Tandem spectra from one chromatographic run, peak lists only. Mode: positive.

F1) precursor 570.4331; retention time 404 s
# m/z;rel_int
553.4292;999
371.2252;516
554.4318;287
133.0840;140
177.1107;126
555.4356;93
372.2264;92
271.2600;81
221.1354;69
315.2867;53
265.1623;52
183.2081;43
465.3846;43
327.1976;38
359.3092;33
283.1756;33

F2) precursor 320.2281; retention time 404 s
# m/z;rel_int
145.0839;999
201.1471;526
318.2011;310
146.0877;149
247.1526;103
161.0953;89
191.0898;87
202.1536;85
173.0804;80
238.0955;65
213.1279;60
234.9188;56
296.1922;56
303.2172;56
89.0209;54
144.8265;51
201.1851;51
220.0121;51
229.1516;47
265.1381;47
117.0120;45
157.1039;45
279.0586;45
300.1333;45
163.0222;42
178.0977;42
261.0555;42
304.2165;42
219.1580;40

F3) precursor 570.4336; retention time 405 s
# m/z;rel_int
553.4286;999
371.2258;357
554.4336;279
133.0842;186
177.1098;146
315.2872;102
555.4336;77
221.1366;50
327.2025;45
372.2289;44
271.2598;42
183.2094;41
265.1636;40
509.4034;39

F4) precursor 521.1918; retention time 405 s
# m/z;rel_int
169.1922;999
113.9746;892
513.3657;892
381.1264;856
133.9675;821
177.0904;785
234.0694;785
257.0844;785
259.1061;785
301.2090;785
322.2249;785
382.2606;785
517.0255;785
271.0890;749
354.1641;749
392.7648;749
478.7696;749
207.1135;714
300.9709;714
357.1712;714
377.1839;714
503.3382;714
103.0432;678
142.0692;678
264.9958;678
268.1216;678
379.2016;678
489.2935;678
503.1108;678
518.1925;678
519.1207;678
519.3179;607

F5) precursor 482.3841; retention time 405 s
# m/z;rel_int
283.1725;999
465.3760;978
466.3791;249
133.0848;214
177.1099;159
284.1745;122
183.2120;56
315.2853;54
467.3801;47
221.1362;47
239.1454;39
265.1603;38

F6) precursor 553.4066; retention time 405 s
# m/z;rel_int
133.0850;999
371.2278;983
177.1117;438
372.2284;315
315.2869;295
143.1051;242
177.0880;242
221.1372;221
265.1633;205
271.2583;192
113.1280;180
377.1921;180
309.1875;172
105.0325;151
537.3088;147
227.2334;135
183.2089;131
327.2025;131
127.1472;127
161.1214;119
333.2842;119
141.1620;115
104.0264;111
178.1152;111
509.4044;106
527.9968;106
272.2622;102
105.0651;98
135.0928;98
141.0190;98
239.1449;98
284.1757;98
353.2164;98
112.0471;94
117.0881;94
243.1503;94

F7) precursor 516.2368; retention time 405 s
# m/z;rel_int
177.0892;999
105.0317;247
178.0924;198
377.1918;119
123.0439;63
378.1989;31
406.2436;30

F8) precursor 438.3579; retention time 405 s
# m/z;rel_int
239.1471;999
421.3497;730
422.3524;266
133.0843;145
177.1096;142
240.1501;94
271.2615;65
241.1508;55
183.2083;47
227.2328;43
134.0887;37
117.0860;37
315.2873;37
423.3557;35
227.0991;31
381.2583;31

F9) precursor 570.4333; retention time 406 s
# m/z;rel_int
553.4282;999
371.2253;400
554.4302;289
177.1104;183
221.1366;166
133.0840;156
271.2621;123
315.2863;96
555.4377;80
372.2272;77
265.1607;62
283.1745;62
183.2101;54
309.1918;47
327.2054;39
316.2903;36
239.1499;33
567.3369;32
373.2270;30

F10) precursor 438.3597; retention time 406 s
# m/z;rel_int
239.1472;999
421.3506;770
422.3531;213
133.0833;201
240.1499;116
177.1108;79
221.1378;57
423.3595;45
183.2064;39
241.1548;37
227.1033;30

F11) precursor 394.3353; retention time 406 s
# m/z;rel_int
195.1212;999
377.3237;549
133.0836;199
378.3279;181
177.1074;155
196.1245;116
151.0907;55

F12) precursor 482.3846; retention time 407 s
# m/z;rel_int
465.3759;999
283.1728;453
466.3788;210
133.0840;157
284.1783;121
177.1093;114
239.1446;48
315.2859;47
134.0875;36
377.3223;35
271.2607;33
183.2079;32
195.1209;31
467.3813;31

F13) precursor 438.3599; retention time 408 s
# m/z;rel_int
421.3501;999
239.1468;745
422.3539;187
133.0850;116
240.1492;106
177.1100;91
151.0942;61
227.1016;44
423.3592;42
271.2590;39
183.2083;37
195.1193;36
221.1375;33
315.2865;30

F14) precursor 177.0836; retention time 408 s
# m/z;rel_int
105.0323;999
123.0418;215
106.0348;72

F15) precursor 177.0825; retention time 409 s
# m/z;rel_int
105.0323;999
123.0417;253
106.0368;147
128.9511;30

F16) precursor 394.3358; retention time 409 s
# m/z;rel_int
195.1210;999
377.3242;923
378.3270;203
133.0843;155
177.1093;129
196.1268;74
151.0940;54
379.3314;48

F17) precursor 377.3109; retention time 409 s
# m/z;rel_int
195.1206;999
177.0882;856
105.0317;597
133.0843;586
341.2619;364
129.0526;274
151.0948;229
127.1506;199
201.1077;195
111.0401;176
183.1011;165
215.1229;158
196.1236;154
178.0925;146
269.2066;139
342.2673;113
225.1254;105
319.3084;98
165.0924;94
198.1146;90
279.0750;90
360.2963;86
117.0902;83
183.2036;83
202.1135;83
228.2415;83
270.2089;83
106.0332;79
128.0781;79
217.1256;79
271.2525;79
304.0552;79
333.2923;79
176.8276;75
339.8430;75
359.2771;75

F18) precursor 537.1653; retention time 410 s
# m/z;rel_int
534.7969;999
105.0296;962
244.2270;925
331.6574;888
106.0353;814
111.1125;814
241.2163;814
439.1917;814
320.2256;777
355.0661;777
478.2038;777
143.9855;740
197.1224;740
297.1612;740
457.3246;740
535.2936;740
193.9531;703
292.1581;703
466.1250;703
490.1510;703
521.5239;703
524.4064;703
523.3820;666
177.0853;629

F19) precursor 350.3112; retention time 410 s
# m/z;rel_int
151.0939;999
333.2971;289
133.0845;215
152.0969;100
107.0694;88
334.3017;72
128.0826;67
153.0313;62
314.2659;62
134.0871;60
153.1001;60
287.2278;60
333.0891;55
181.2060;53
114.1338;50
289.0231;50
348.1634;50
91.0525;48
181.1043;48
183.2130;48
343.0207;48
111.1104;45
184.2078;45

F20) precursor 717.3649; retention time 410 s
# m/z;rel_int
513.2678;999
495.2530;829
111.0423;636
496.2561;452
146.0932;385
175.1299;355
101.0568;326
255.1527;318
129.0521;311
295.1513;296
401.2076;281
473.2805;266
421.2116;259
351.2534;252
514.2716;252
523.2595;252
497.2498;237
221.1357;222
237.1606;222
108.0817;215
256.8290;215
407.2375;215
630.1901;215
102.0676;207
105.0288;200
155.0986;200
254.1396;200
295.3611;200
359.9717;200
295.6823;192
464.9880;192
201.1136;185
177.1134;178
233.1666;178
242.1156;178
259.1506;178

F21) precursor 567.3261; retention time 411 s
# m/z;rel_int
553.4282;999
371.2240;444
133.0829;246
315.2831;154
221.1359;148
177.1104;128
554.4314;61
239.1449;57
565.2194;53
372.2229;52
353.2129;51
183.2108;45
271.2588;40
327.2016;40
283.1755;39
359.3098;38
509.4004;38
113.1325;37
167.0652;36
178.1147;36
256.3004;36
164.0772;34
495.2877;34
124.0822;33
128.1546;33
535.4056;33
363.2344;32
275.0805;31
333.0817;31

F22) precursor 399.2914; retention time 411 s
# m/z;rel_int
177.0896;999
105.0317;543
178.0884;147
213.0842;79
198.1285;73
109.0993;65
199.0740;65
201.1088;62
215.0447;60
250.8866;60
280.1388;60
333.1870;57
396.2789;57
309.1830;54
117.0665;52
381.3394;52
397.1897;52
365.3377;49
397.2802;43
106.0332;41

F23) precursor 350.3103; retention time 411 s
# m/z;rel_int
151.0951;999
333.2929;147
133.0863;117
152.1004;117
334.3006;103
183.2066;83
219.2164;83
254.8320;80
278.0961;69
209.1612;64
348.6812;64
101.0568;61
178.0913;61
156.0887;58
163.0043;58
295.0365;55
329.1673;53
107.0740;47

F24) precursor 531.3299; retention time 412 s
# m/z;rel_int
313.2348;999
273.1671;746
401.2151;470
201.1105;445
111.0420;223
314.2372;210
513.3397;204
101.0578;144
514.3414;134
274.1705;121
402.2196;114
129.0523;101
241.1810;95
529.3123;67
315.2430;61
511.4091;55
202.1122;39
331.2433;39
183.0967;38
329.1562;38
403.2147;33
528.4341;32

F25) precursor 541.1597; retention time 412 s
# m/z;rel_int
105.0312;999
177.0867;609
103.0382;585
141.1119;585
507.9961;500
523.3597;463
498.4940;414
327.2523;390
523.3902;390
122.0729;353
155.1759;341
455.3197;341
538.1843;341
539.3156;341
106.0352;329
292.1715;329
197.1195;305
235.1197;305
194.1413;292
376.0004;292
395.4798;292
480.4714;292
243.2294;280
171.0721;268
285.2733;268
341.1672;268
117.0901;256
183.2106;256
475.1304;256
516.5231;256
524.3806;256
538.3566;256
539.2565;256
175.1422;244
187.7786;244
196.9660;244

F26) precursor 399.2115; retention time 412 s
# m/z;rel_int
177.0892;999
105.0314;338
178.0916;280
201.1128;108
123.0426;74
216.0546;56
371.2505;45
129.0519;43
397.3812;43
137.0360;41
177.1396;41
171.8140;40
249.0916;40
397.3170;40
129.0881;38
179.0916;38
361.2213;38
104.9489;36
106.0340;36
137.0174;36
152.0416;36
166.0696;36
209.0922;36
213.0696;36
101.0547;34
171.1319;34
396.2788;34
299.1603;32
383.1472;32

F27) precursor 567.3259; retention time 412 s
# m/z;rel_int
553.4276;999
371.2257;450
133.0833;164
554.4301;142
177.1090;134
221.1350;94
271.2602;64
315.2859;52
265.1596;41
372.2302;39
327.2003;36
509.4034;35
222.1344;31

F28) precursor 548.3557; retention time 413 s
# m/z;rel_int
313.2347;999
273.1687;613
513.3403;383
111.0417;376
401.2171;356
201.1090;323
531.3465;204
314.2412;156
274.1696;151
545.3885;151
129.0548;149
255.1933;134
328.2574;129
329.1564;119
331.2408;119
548.3561;108
402.2186;106
101.0576;98
337.0997;98
183.1019;91
327.2513;88
219.1223;73
273.2075;73
403.2299;68
420.2263;68
546.4161;68
177.0840;66
419.2250;66
154.0931;63
256.2099;63
274.2074;63
147.0640;61
209.1382;61
245.0603;61
259.1891;61
291.1842;61

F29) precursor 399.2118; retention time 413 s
# m/z;rel_int
177.0896;999
105.0323;340
178.0907;101
106.0358;58
123.0406;42
196.1209;40
397.2308;34
227.0985;31

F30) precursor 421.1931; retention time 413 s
# m/z;rel_int
239.1475;999
133.0842;555
281.0508;536
177.0905;374
105.0314;225
240.1505;162
151.0956;139
123.0403;133
178.0923;127
282.0461;111
251.0457;101
387.2526;92
179.0899;79
195.1243;76
229.1855;76
232.1719;76
201.1146;73
183.2050;70
228.1363;70
229.1073;70
329.1529;70
141.0565;67
192.8968;67
217.0875;67
221.1281;67
239.0995;67
247.2344;67
326.0976;67
401.2101;67
165.1102;63
183.0950;63
322.1211;63
404.2819;63
239.2071;60
261.0360;60
281.0913;60

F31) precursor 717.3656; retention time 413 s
# m/z;rel_int
513.2670;999
177.1098;985
495.2537;872
111.0425;746
117.0901;704
468.2090;605
514.2625;549
221.1378;535
305.0701;521
475.2810;507
133.0823;492
496.2582;478
514.2954;464
227.1254;450
124.0800;436
139.1136;436
405.1899;436
679.4211;436
102.0647;408
137.1059;408
201.1075;408
222.7986;408
309.1913;408
327.1936;408
685.5285;408
146.0876;394
295.1629;394
474.2712;394
166.1311;380
178.9914;380
343.1569;380
561.3720;380
121.1017;366
108.0800;352
202.1505;352
223.0920;352

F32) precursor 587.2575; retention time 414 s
# m/z;rel_int
177.0900;999
377.1961;627
105.0308;558
178.0945;279
263.1280;264
245.1630;235
378.1961;225
106.0359;167
131.0640;137
189.0448;137
245.1350;137
303.9302;137
305.1793;137
545.1266;137
380.2065;132
445.3125;132
585.2761;132
265.1392;127
243.1541;122
246.9875;122
379.2016;122
584.3317;122
585.4062;122
101.0627;118
108.0841;118
113.0573;118
413.1000;118
134.0893;113
143.1064;113
179.0992;113
282.2558;113
568.4377;113
107.0839;108
175.0975;108
279.1812;108
317.1837;108

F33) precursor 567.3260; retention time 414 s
# m/z;rel_int
243.1583;999
177.0891;871
371.2265;693
101.0587;483
553.4277;462
372.2247;424
377.1905;414
105.0318;403
177.1136;312
443.2617;301
133.0801;242
444.2779;220
554.4302;220
111.0441;204
178.0883;188
465.3813;161
378.2019;150
325.1433;145
131.1063;140
262.1421;140
439.9126;134
129.0497;129
171.0858;129
210.1169;129
274.1744;129
146.0948;124
294.9409;124
339.2127;124
565.2969;124
565.3494;124
113.1292;118
244.1578;118
257.0712;118
490.7760;118
123.0402;113
385.9734;113

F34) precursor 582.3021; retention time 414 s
# m/z;rel_int
177.0894;999
243.1572;612
377.1915;441
105.0333;297
111.0428;214
244.1596;138
178.0941;130
443.2589;123
378.1953;119
505.2310;116
221.1399;62
185.0965;59
284.7161;59
155.0942;57
562.8426;57
108.0841;55
389.2135;55
209.0879;52
450.6609;52
101.0567;50
179.1005;50
444.2684;50
328.1616;47
367.2505;47
507.2444;47
523.2458;47
547.3151;47
565.2896;47
580.3649;47
195.1176;45
263.1266;45
307.2598;45
406.2911;45
528.3381;45
463.2202;43
267.1510;40

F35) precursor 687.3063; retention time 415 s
# m/z;rel_int
177.0886;999
105.0329;915
143.1039;786
221.1340;612
133.0828;580
177.1125;445
365.1314;393
124.0771;354
667.3627;245
666.3448;238
343.2057;232
301.8646;226
346.1451;219
685.5083;219
144.1096;213
395.2822;213
397.2331;213
431.2654;213
228.1423;206
117.0893;200
207.1219;200
337.0981;193
388.2433;193
546.2256;193
684.3763;193
544.3345;187
210.0795;180
274.1909;180
155.1044;174
175.1312;174
193.1067;174
287.6852;174
350.9794;174
398.9510;174
199.1194;168
209.1109;168

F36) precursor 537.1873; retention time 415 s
# m/z;rel_int
417.1848;999
105.0305;325
141.1135;319
418.1938;309
239.1487;213
123.0435;182
112.0827;137
177.0886;137
209.1277;132
507.5034;132
175.1001;122
353.1580;122
417.9919;122
161.0931;117
178.1280;117
269.1217;117
310.6776;117
371.2223;117
415.2445;117
233.0604;112
276.1896;112
330.2106;112
399.2250;112
493.0028;112
161.1187;107
231.1310;107
367.2239;107
399.0026;101
505.3781;101
108.0428;96
113.0552;96
121.0252;96
282.1590;96
380.1989;96
383.1780;96
465.3268;96

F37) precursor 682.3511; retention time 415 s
# m/z;rel_int
143.1047;999
365.1338;839
337.1020;475
177.0894;456
366.1347;375
144.1071;202
338.1070;179
471.2576;169
105.0315;165
343.2080;160
665.3547;114
133.0837;108
401.2086;106
178.0924;104
111.0414;85
543.3263;77
474.2815;75
523.2336;75
595.3113;71
255.1515;65
679.4517;64
101.0628;62
367.1414;62
102.0666;60
168.1128;60
679.4910;58
113.0932;54
228.1483;54
592.3099;54
377.1900;52
471.3116;52
668.3942;52
233.1758;50
407.3418;50
117.0966;48
274.1844;48

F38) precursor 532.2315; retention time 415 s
# m/z;rel_int
177.0888;999
105.0324;334
377.1916;309
393.1872;280
193.0835;251
378.1961;238
121.0277;144
178.0936;110
321.1332;91
123.0418;79
515.2166;73
499.3357;50
194.0835;47
385.2825;42
199.1260;39
529.3787;39
225.0955;37
413.2739;37
481.8365;37
487.2896;37
520.0129;37
125.1275;36
246.9188;36
394.1840;36
451.3196;36
122.0334;34
133.0851;34
139.0308;34
269.0552;34
322.1394;34
327.2547;34
328.1941;34
193.0266;32
273.1713;32
372.2894;32
106.0362;31

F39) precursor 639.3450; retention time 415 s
# m/z;rel_int
325.1974;999
133.0824;895
146.0900;832
337.0996;812
177.0898;645
637.4011;645
177.1105;603
188.1032;562
181.1915;541
315.2005;541
366.1313;541
134.0847;520
203.1014;520
309.1909;520
367.1935;520
476.1928;520
99.0799;500
129.0542;500
254.1406;500
326.1961;500
636.3841;500
168.1024;479
203.1779;479
320.2149;479
637.4930;479
117.0858;458
141.1087;458
302.1617;458
397.2452;458
500.2780;458
112.0840;437
199.0587;437
204.9815;437
212.1507;437
221.1344;437
266.1619;437

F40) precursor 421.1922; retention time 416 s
# m/z;rel_int
177.0880;999
239.1469;960
105.0315;727
281.0532;570
133.0844;474
151.0994;199
377.3210;172
402.2194;172
240.1457;157
401.2093;149
171.1351;130
221.1429;126
387.2530;119
116.0512;111
385.1617;111
178.0890;103
365.1468;103
381.7175;103
231.2036;99
113.1345;96
123.0425;96
274.0923;96
282.8174;96
140.0525;92
344.9788;92
373.2352;92
245.1258;88
282.0582;88
154.0240;84
184.2105;84
378.2399;84
410.2161;84
97.0991;80
142.0904;80
147.0288;80
155.1017;80

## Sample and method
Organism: Homo sapiens
Instrument: maXis
Preparation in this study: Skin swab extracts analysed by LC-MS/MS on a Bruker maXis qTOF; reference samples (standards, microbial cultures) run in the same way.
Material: skin swab
Study: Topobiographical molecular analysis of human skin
